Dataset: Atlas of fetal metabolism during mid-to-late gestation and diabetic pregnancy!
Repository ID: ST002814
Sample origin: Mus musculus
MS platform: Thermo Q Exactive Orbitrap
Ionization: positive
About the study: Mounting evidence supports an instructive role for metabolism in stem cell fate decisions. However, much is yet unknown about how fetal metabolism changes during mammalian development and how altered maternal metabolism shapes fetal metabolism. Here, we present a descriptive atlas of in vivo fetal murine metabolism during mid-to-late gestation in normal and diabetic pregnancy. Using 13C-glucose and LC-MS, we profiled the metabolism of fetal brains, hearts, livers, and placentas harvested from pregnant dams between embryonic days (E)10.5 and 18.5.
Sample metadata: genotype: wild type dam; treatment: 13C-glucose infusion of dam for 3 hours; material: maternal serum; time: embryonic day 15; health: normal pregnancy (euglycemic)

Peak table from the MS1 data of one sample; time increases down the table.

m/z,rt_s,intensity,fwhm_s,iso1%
492.232,258,3.1e4,22,-
253.128,258,3.1e4,41,-
470.238,258,3.1e4,13,-
438.195,258,3.0e4,22,-
268.174,258,2.8e4,13,-
361.138,258,2.3e4,41,-
365.205,258,2.1e4,61,-
156.138,258,1.8e4,16,-
171.171,258,1.6e4,32,-
221.091,261,2.0e5,32,-
326.179,261,1.8e5,19,15
118.050,261,1.4e5,16,-
258.094,261,1.0e5,29,-
232.128,261,7.5e4,32,-
180.086,261,7.4e4,104,-
297.179,261,5.1e4,19,-
528.244,261,4.8e4,19,-
129.102,261,3.7e4,22,-
212.052,261,3.1e4,54,-
382.198,261,2.9e4,76,-
219.169,261,2.8e4,19,-
350.119,261,2.8e4,64,-
203.081,261,2.3e4,22,-
86.118,261,2.1e4,38,-
86.075,261,1.9e4,29,-
269.123,261,1.9e4,32,-
171.088,261,1.5e4,32,-
133.099,265,1.9e5,47,-
132.108,265,1.5e5,47,-
413.372,265,1.3e5,38,22
168.076,265,1.2e5,38,-
399.017,265,1.0e5,44,-
321.040,265,1.0e5,38,-
132.110,265,9.4e4,32,-
144.121,265,8.8e4,35,-
200.175,265,7.7e4,23,-
192.065,265,7.5e4,29,-
144.095,265,7.3e4,26,-
204.082,265,7.1e4,13,-
233.041,265,7.0e4,29,-
